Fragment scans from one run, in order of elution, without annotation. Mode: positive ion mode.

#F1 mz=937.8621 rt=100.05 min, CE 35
m/z,height
417.1940,100.0
431.1733,49.0
418.1841,25.1
892.2554,14.4
432.3178,9.8
685.6408,8.9
668.9743,7.0
747.1323,6.6
846.3068,5.8
472.5374,5.8

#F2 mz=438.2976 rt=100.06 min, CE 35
m/z,height
420.2927,100.0
284.2854,28.9
407.2603,13.5
266.2720,3.9
395.1251,2.0

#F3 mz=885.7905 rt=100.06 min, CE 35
m/z,height
373.3614,100.0
625.5807,62.1
626.6044,25.4
867.9513,22.7
800.5816,19.3
645.4096,14.2
799.3687,14.2
371.3081,14.0
870.1149,12.6
829.8510,12.6

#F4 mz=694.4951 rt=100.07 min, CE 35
m/z,height
663.3820,100.0
607.4072,5.9

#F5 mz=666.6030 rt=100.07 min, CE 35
m/z,height
649.3900,100.0
491.5043,68.2
621.2409,60.7
582.4626,27.2
481.2552,21.4
492.3066,17.9
611.3536,17.5
536.2940,17.3
610.2455,12.6
417.0675,12.3

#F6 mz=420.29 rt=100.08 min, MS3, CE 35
m/z,height
266.2975,100.0

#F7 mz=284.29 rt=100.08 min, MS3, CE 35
m/z,height
266.3828,100.0
98.1389,10.3
240.2039,9.0
84.0042,3.4
110.8946,2.1

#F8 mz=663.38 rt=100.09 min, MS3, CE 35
m/z,height
607.3509,100.0
551.3826,52.0
495.3927,4.4

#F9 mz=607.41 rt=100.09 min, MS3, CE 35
m/z,height
551.3727,100.0
495.2969,29.2
576.4316,2.8

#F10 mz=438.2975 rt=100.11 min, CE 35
m/z,height
420.3330,100.0
407.3263,17.5
266.2943,4.1
395.2086,3.9

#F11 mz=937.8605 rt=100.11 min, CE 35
m/z,height
417.2166,100.0
431.1035,46.8
418.1987,21.9
685.7563,18.8
432.2974,14.4
853.6345,14.2
920.8242,8.7
449.0109,7.8
620.5974,7.6
638.4828,7.4

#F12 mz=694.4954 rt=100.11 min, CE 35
m/z,height
663.3589,100.0
607.3661,7.1

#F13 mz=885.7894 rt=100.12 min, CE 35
m/z,height
625.3282,100.0
373.4175,62.3
867.6166,60.6
800.4772,38.5
691.4432,30.5
626.4089,23.7
391.1058,20.3
673.4512,18.0
355.1901,15.6
453.6674,14.6

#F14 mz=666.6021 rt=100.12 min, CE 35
m/z,height
649.5918,100.0
491.4358,60.1
597.4894,27.1
492.3809,25.3
582.4547,24.3
650.5270,18.6
629.3705,14.8
490.7979,14.7
298.7256,9.6
378.1951,9.4

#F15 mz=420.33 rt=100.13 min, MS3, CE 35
m/z,height
266.2936,100.0

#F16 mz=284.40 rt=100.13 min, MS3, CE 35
m/z,height
266.3154,100.0
240.2938,21.1
96.9262,9.6
98.0749,7.3
126.1129,3.1
95.0537,2.8
265.2667,2.4
83.9399,2.0

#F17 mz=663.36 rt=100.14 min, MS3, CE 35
m/z,height
607.3216,100.0
551.3265,48.0
495.2207,7.2

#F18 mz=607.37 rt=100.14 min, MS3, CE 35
m/z,height
551.3635,100.0
495.3293,36.8

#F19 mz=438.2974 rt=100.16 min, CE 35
m/z,height
420.3231,100.0
284.3145,29.8
407.3486,23.2
395.0973,3.5

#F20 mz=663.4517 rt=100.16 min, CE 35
m/z,height
607.3101,100.0
551.3648,53.7
495.3659,5.0

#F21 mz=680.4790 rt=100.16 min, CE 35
m/z,height
663.4645,100.0
644.4578,85.5
662.4196,85.2
661.7176,49.4
648.7159,32.0
530.3110,27.4
616.3068,24.2
312.2210,20.7
460.8549,19.3
620.6000,17.6

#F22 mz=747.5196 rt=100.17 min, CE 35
m/z,height
663.4178,100.0
357.7401,56.1
559.5466,40.5
729.6172,38.3
358.4289,35.8
711.1974,34.8
662.3576,24.2
491.4244,22.3
403.3954,20.0
666.5682,18.9

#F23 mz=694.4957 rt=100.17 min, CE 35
m/z,height
663.4285,100.0
664.4011,72.0
607.3544,5.8
608.4651,4.5

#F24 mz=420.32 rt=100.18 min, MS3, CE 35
m/z,height
266.2944,100.0

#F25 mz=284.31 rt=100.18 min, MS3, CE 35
m/z,height
266.3817,100.0
87.8469,4.6
170.2264,3.6
240.2775,3.6
84.0240,2.8
82.9294,2.1

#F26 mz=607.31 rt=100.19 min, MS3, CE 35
m/z,height
551.3051,100.0
495.2654,28.4

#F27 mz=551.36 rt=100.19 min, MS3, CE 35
m/z,height
495.2834,100.0
439.2045,2.5

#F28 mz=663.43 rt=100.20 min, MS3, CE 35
m/z,height
607.3999,100.0
551.4349,48.3
495.3196,3.8
550.8207,2.4

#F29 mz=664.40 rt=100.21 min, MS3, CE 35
m/z,height
608.3686,100.0
552.3088,44.6
607.3734,43.7
551.3916,28.7
495.3526,4.0
496.4847,2.0

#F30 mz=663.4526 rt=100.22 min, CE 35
m/z,height
607.3355,100.0
551.3121,46.0
495.3663,5.7

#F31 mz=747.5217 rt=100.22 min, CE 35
m/z,height
729.2870,100.0
663.5120,93.3
730.5695,22.0
662.4053,21.0
716.4577,18.4
495.5877,18.3
431.5243,17.0
677.6830,15.9
702.5026,13.5
607.4601,13.0

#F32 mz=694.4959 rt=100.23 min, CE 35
m/z,height
663.4114,100.0
664.3913,75.8
607.3937,5.8
608.3391,4.6

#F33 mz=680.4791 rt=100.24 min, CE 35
m/z,height
644.6345,100.0
661.8463,89.9
663.5189,88.1
662.6614,47.9
595.3932,42.0
549.4030,31.6
621.4212,29.3
532.5983,29.2
631.3275,25.1
418.3994,24.3

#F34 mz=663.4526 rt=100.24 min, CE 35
m/z,height
608.4416,100.0
552.2958,50.3
607.3637,40.0
551.3358,20.1
496.2776,4.2
495.2420,2.4

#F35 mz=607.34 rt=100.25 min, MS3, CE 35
m/z,height
551.3469,100.0
495.3127,27.6

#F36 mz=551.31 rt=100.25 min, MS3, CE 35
m/z,height
495.3134,100.0
439.2902,2.1

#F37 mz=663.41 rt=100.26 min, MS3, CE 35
m/z,height
607.4197,100.0
551.2978,48.1
495.3546,4.6

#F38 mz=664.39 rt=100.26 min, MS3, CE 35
m/z,height
608.4789,100.0
607.4745,56.2
552.3584,51.8
551.3476,29.1
496.3987,6.2
495.3250,2.3

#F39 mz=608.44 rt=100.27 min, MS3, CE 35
m/z,height
552.3246,100.0
496.3657,27.3
551.4667,21.4
495.2398,8.0

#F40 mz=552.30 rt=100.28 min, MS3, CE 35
m/z,height
496.3033,100.0
495.2911,55.0

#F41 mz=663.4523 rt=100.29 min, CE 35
m/z,height
607.3300,100.0
551.3788,48.6
495.3388,4.9

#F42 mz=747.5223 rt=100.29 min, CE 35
m/z,height
663.4800,100.0
729.6185,54.2
509.0483,27.8
730.8434,25.4
728.7712,22.2
357.8889,22.2
559.5884,20.6
712.5803,16.3
356.9537,15.8
548.5135,13.6

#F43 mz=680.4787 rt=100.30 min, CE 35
m/z,height
663.4140,100.0
662.4033,93.8
649.3688,17.6
520.5248,16.3
581.3090,15.6
579.8198,13.9
636.0734,12.8
491.8434,11.1
530.2288,10.9
631.3285,8.9

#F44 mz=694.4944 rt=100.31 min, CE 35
m/z,height
664.4051,100.0
663.3907,84.1
608.4302,5.9
607.2896,3.8

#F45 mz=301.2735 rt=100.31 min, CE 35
m/z,height
283.1758,100.0
255.2209,32.6
259.0956,27.9
256.2865,18.7
243.2789,14.0
86.0354,13.6
272.7705,13.6
269.1975,13.5
154.1497,11.0
270.1024,10.9

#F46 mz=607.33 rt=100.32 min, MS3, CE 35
m/z,height
551.4147,100.0
495.3117,30.3

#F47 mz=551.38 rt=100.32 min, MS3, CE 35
m/z,height
495.3292,100.0

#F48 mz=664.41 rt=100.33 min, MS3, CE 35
m/z,height
608.3396,100.0
607.3447,65.9
552.3159,53.8
551.3121,45.0
495.2411,5.0
496.3931,3.1

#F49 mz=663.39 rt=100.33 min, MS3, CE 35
m/z,height
607.3445,100.0
551.3351,48.2
495.2560,7.8

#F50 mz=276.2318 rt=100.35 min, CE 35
m/z,height
97.9297,100.0
125.9931,36.1
177.0354,31.8
121.1029,22.3
205.1771,16.0
182.2340,8.6
206.1411,5.1
163.1993,4.7
179.0877,4.3
178.1765,3.8

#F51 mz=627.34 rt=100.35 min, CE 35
m/z,height
542.3076,100.0
394.2210,95.0
514.3683,75.0
366.2377,27.9
429.2990,27.9
457.2846,14.7
439.2417,14.4
401.3359,10.8
411.2484,7.6
609.4607,6.7

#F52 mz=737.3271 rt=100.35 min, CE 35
m/z,height
379.2081,100.0
543.4244,3.4
380.2965,2.0

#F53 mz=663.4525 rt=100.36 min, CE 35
m/z,height
608.3713,100.0
607.3183,54.0
552.3344,46.8
551.3425,34.0
496.4241,4.5
327.3860,2.8

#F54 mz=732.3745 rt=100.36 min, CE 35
m/z,height
714.5660,100.0
713.3922,88.4
611.3659,38.1
503.5889,25.7
701.3672,24.9
557.1700,24.4
686.0923,23.9
504.4583,22.6
521.2770,18.2
680.5568,17.9

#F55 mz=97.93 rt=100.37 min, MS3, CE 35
m/z,height
54.7939,100.0
69.9602,55.8

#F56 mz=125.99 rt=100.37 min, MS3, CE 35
m/z,height
71.9605,100.0
55.0545,78.6

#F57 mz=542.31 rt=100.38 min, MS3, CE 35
m/z,height
394.3349,100.0
457.3306,33.0
429.3367,25.8
421.3047,17.4
524.4969,16.2
411.4381,11.4
514.0150,6.8
439.3593,6.5
239.0326,6.2
324.3149,6.0

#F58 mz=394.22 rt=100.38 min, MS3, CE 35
m/z,height
230.1237,100.0
216.1104,92.1
203.1494,56.6
231.2836,42.5
366.1473,36.3
376.2548,33.8
134.9539,30.5
244.1879,27.5
259.3649,24.3
223.0903,23.9

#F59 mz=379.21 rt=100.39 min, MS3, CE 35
m/z,height
351.3027,100.0
241.3003,3.7

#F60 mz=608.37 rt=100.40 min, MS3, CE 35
m/z,height
552.3906,100.0
551.3133,34.0
496.3531,33.6
495.3169,14.9

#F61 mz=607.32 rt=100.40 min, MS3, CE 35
m/z,height
551.3608,100.0
495.3330,33.3

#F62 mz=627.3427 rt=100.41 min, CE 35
m/z,height
394.2200,100.0
514.2963,94.8
542.3377,86.8
429.3391,25.5
401.2573,12.8
457.2869,12.8
366.3975,12.4
524.3098,10.4
439.3644,10.2
411.2606,8.8

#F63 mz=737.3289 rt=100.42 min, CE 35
m/z,height
379.2230,100.0
380.3272,4.7
543.4091,2.8
381.2968,2.7

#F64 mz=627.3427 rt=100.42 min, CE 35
m/z,height
394.2825,100.0
514.3345,83.3
542.2927,74.3
429.2750,33.2
543.3350,32.1
515.3932,28.5
395.3711,24.0
457.1912,19.0
366.3310,16.9
401.1758,14.7

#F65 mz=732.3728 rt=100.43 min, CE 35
m/z,height
713.5312,100.0
714.6486,57.4
467.4910,26.6
717.4898,25.4
682.7096,20.8
504.5245,20.2
522.5152,18.9
559.5588,18.8
715.6214,18.8
618.9791,17.0

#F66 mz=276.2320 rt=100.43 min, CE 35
m/z,height
97.9790,100.0
126.0613,31.3
177.1782,25.1
121.0623,13.9
187.1564,11.7
205.0773,10.9
220.2445,6.4
163.0533,5.5
194.1685,5.3
135.0074,4.5

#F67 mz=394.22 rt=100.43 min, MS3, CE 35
m/z,height
230.0864,100.0
216.0030,94.9
281.2644,84.7
231.1401,57.5
258.1652,36.2
376.3683,35.6
187.1268,34.6
203.2156,32.0
216.9760,30.9
311.1504,18.1

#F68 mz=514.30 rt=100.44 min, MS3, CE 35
m/z,height
429.2897,100.0
401.2604,54.9
366.2876,49.0
279.2011,31.1
239.0581,27.0
392.3959,16.9
253.1968,15.6
269.3406,13.7
411.2372,13.6
312.4252,12.4

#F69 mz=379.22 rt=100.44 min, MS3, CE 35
m/z,height
351.2744,100.0
361.4075,14.5
160.5386,3.1
173.8157,2.5
269.1859,2.5

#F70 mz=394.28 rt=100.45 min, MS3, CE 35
m/z,height
216.1541,100.0
231.1707,57.8
230.1183,47.8
203.0283,29.2
217.1447,26.7
281.1649,25.1
259.1786,16.7
253.1397,16.5
189.1665,16.4
376.2826,14.9

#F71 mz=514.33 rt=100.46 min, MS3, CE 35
m/z,height
401.2118,100.0
429.2675,86.5
392.3169,41.3
366.4230,35.1
226.9996,23.7
279.1776,23.5
307.2907,15.2
253.2068,12.5
281.2120,11.8
340.2720,10.8

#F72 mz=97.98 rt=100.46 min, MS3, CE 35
m/z,height
55.0052,100.0
70.0809,62.6
80.1141,39.6
68.8161,36.7

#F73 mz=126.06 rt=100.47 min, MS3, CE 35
m/z,height
71.8265,100.0

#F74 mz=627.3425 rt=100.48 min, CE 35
m/z,height
514.3334,100.0
394.3880,93.3
542.4175,86.1
429.1744,40.4
401.2574,21.3
457.2673,21.3
366.2601,14.9
524.3681,12.0
439.2623,10.9
411.2726,9.9

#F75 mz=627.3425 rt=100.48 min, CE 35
m/z,height
394.2967,100.0
514.3401,76.0
542.2802,74.8
429.2988,29.1
515.4501,27.0
395.3083,23.6
543.4130,20.3
366.2488,18.1
457.2780,16.4
524.3463,10.5

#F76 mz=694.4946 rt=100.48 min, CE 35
m/z,height
663.3962,100.0
607.3868,6.3

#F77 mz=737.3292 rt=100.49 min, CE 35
m/z,height
379.1812,100.0
380.2880,5.6
543.3441,3.0

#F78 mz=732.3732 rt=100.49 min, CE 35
m/z,height
713.4402,100.0
715.1479,55.2
714.3100,33.3
643.4923,32.6
367.3267,16.8
671.9195,14.2
611.1934,13.5
503.4445,12.9
519.1780,12.3
669.7868,11.5

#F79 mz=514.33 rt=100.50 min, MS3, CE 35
m/z,height
401.2482,100.0
429.3241,86.1
366.2523,75.0
279.2329,49.7
392.2122,37.1
174.6541,22.4
200.7718,22.2
227.0887,21.7
255.0837,14.7
281.2273,14.3

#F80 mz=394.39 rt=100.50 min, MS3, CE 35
m/z,height
230.2147,100.0
216.1328,99.1
231.1413,60.2
281.1869,45.6
203.1174,30.0
291.2885,25.6
259.2774,23.0
187.0945,22.5
217.0301,22.0
135.1135,21.7

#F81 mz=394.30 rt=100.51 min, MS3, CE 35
m/z,height
230.1988,100.0
216.1727,62.2
231.2361,57.0
366.4897,36.5
281.1519,35.3
376.3049,27.5
134.8413,27.2
367.4208,24.9
189.2074,16.7
246.3071,15.6

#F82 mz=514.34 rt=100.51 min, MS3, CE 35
m/z,height
429.2969,100.0
401.2554,96.1
366.3250,86.2
279.2032,35.9
281.1743,32.5
392.3536,23.5
378.0718,18.8
307.0603,18.7
343.2346,17.5
263.8590,14.4

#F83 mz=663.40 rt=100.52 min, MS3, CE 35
m/z,height
607.4225,100.0
551.3178,48.2
495.3939,6.6

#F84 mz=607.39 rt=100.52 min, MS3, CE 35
m/z,height
551.3679,100.0
495.3361,24.1

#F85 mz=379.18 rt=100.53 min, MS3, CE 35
m/z,height
351.2196,100.0
145.1290,8.3
228.2355,3.1

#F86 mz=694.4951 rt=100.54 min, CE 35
m/z,height
663.3480,100.0
607.4531,7.0

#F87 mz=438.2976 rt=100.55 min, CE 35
m/z,height
420.3144,100.0
421.2990,2.6
395.2151,2.2

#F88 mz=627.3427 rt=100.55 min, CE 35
m/z,height
394.2824,100.0
542.2397,77.1
514.3661,76.9
515.3747,36.3
543.4501,32.9
429.3102,31.0
395.3763,27.7
366.3176,16.3
401.2483,14.7
457.2761,12.6

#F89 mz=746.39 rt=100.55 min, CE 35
m/z,height
357.0509,100.0
729.5294,67.5
728.6503,60.0
521.2590,33.3
623.9233,17.7
715.3093,13.0
710.3977,12.5
670.4639,12.2
388.3859,11.1
665.5933,10.7

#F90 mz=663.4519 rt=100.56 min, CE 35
m/z,height
608.3482,100.0
607.3890,48.0
552.4423,37.9
551.4221,30.6
496.3278,3.4
495.2921,2.8

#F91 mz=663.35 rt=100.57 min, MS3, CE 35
m/z,height
607.3492,100.0
551.3932,44.3
495.3901,5.7

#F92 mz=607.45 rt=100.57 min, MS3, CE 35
m/z,height
551.3284,100.0
495.3812,24.0

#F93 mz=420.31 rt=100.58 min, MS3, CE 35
m/z,height
266.3146,100.0

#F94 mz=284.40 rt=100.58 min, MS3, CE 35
m/z,height
266.3482,100.0
240.4156,12.9
97.0375,10.2
123.2498,4.2
97.9570,3.9

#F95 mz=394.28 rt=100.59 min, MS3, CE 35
m/z,height
204.3373,100.0
263.4232,67.8
280.9161,66.2
230.3789,64.0
216.9401,55.9
366.4193,54.5
259.2967,53.6
159.0384,39.1
326.6334,20.3
190.0985,19.5

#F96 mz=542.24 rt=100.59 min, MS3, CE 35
m/z,height
394.3292,100.0
457.1913,33.0
429.2241,31.3
524.4875,30.7
439.4865,29.1
413.1266,27.2
279.2493,23.0
420.0219,21.3
338.2491,18.3
375.1512,16.5

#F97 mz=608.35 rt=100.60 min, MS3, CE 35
m/z,height
552.3909,100.0
551.4331,38.4
496.3890,26.8
495.3413,15.2

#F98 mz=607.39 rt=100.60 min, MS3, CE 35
m/z,height
551.3132,100.0
495.3165,27.7

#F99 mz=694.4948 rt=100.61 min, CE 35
m/z,height
663.3903,100.0
607.3256,6.1

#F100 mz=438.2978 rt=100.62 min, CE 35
m/z,height
420.3317,100.0
395.1720,3.1
421.2727,2.8

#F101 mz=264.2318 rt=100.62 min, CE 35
m/z,height
179.0728,100.0
85.9130,24.6
94.9240,21.6
161.1458,16.3
111.9818,16.1
107.0487,13.8
118.9618,12.6
236.2503,8.7
97.0357,7.9
80.9978,7.0

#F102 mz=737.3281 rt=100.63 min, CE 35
m/z,height
379.1682,100.0
380.2302,64.1
381.2657,8.6
544.4753,4.5
720.7153,2.5

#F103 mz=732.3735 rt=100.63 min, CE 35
m/z,height
715.3298,100.0
714.3875,63.4
637.5333,29.6
648.3610,27.1
611.3274,26.5
612.6103,23.1
697.2949,21.6
696.5836,19.7
635.3275,18.8
437.3096,15.6

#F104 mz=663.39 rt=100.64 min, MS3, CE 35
m/z,height
607.4318,100.0
551.3179,50.2
495.3368,7.1

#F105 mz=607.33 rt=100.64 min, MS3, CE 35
m/z,height
551.3646,100.0
495.3947,40.4
552.0422,3.2

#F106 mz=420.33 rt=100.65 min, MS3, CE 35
m/z,height
266.3715,100.0

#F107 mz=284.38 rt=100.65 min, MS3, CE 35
m/z,height
266.2938,100.0
240.2936,9.6
96.9981,5.9
112.0294,3.8
95.1747,2.5
84.9927,2.1

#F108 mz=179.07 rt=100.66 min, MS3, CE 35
m/z,height
161.1096,100.0
94.8147,82.1
107.0655,80.9
119.0314,62.9
104.9538,34.9
78.8068,29.1
73.1081,18.2
96.7015,16.9
108.9922,16.7
120.9047,9.7

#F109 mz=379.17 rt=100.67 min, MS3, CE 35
m/z,height
351.4550,100.0
145.0688,20.7
352.9854,11.4

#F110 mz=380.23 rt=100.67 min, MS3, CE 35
m/z,height
352.3306,100.0
103.8196,70.9
258.1661,27.8

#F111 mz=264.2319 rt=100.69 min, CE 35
m/z,height
179.0947,100.0
161.0122,25.7
94.9375,20.8
85.8704,20.7
111.9168,17.2
119.0767,14.4
106.9441,13.9
78.9498,10.9
93.0239,10.1
90.8697,8.8

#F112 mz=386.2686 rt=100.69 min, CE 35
m/z,height
313.2302,100.0
315.2026,11.7
369.4483,8.5
134.9939,6.3
264.3167,5.9
295.1920,5.3
303.3456,4.9
356.3766,4.2
225.1878,4.1
285.2343,4.0

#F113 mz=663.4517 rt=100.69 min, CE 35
m/z,height
607.3285,100.0
551.2955,48.0
495.4075,5.1

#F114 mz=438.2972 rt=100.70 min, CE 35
m/z,height
420.3286,100.0
284.3184,29.1
421.2637,4.2
266.2759,3.5
395.1525,2.3

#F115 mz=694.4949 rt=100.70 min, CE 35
m/z,height
663.4066,100.0
664.4199,79.5
608.3727,5.4
607.3575,4.3

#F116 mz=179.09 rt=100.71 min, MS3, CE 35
m/z,height
160.9738,100.0
94.9272,78.7
107.0443,56.3
105.0874,36.5
118.8674,32.3
73.0007,23.5
133.0627,20.6
136.9932,20.4
92.8789,15.8
121.0140,14.1

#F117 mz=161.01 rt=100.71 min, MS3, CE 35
m/z,height
119.0252,100.0
104.7431,96.6
132.9066,13.9
95.2358,6.4

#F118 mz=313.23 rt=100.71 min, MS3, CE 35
m/z,height
295.2540,100.0
161.0322,75.9
225.0423,42.9
185.0147,42.3
201.0126,42.3
187.1336,40.2
173.0556,32.3
285.1943,29.7
213.0795,24.0
197.0892,23.8

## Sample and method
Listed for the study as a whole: food metagenome, blank sample
Acquired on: LTQ-FT (Thermo Fisher Scientific)
Run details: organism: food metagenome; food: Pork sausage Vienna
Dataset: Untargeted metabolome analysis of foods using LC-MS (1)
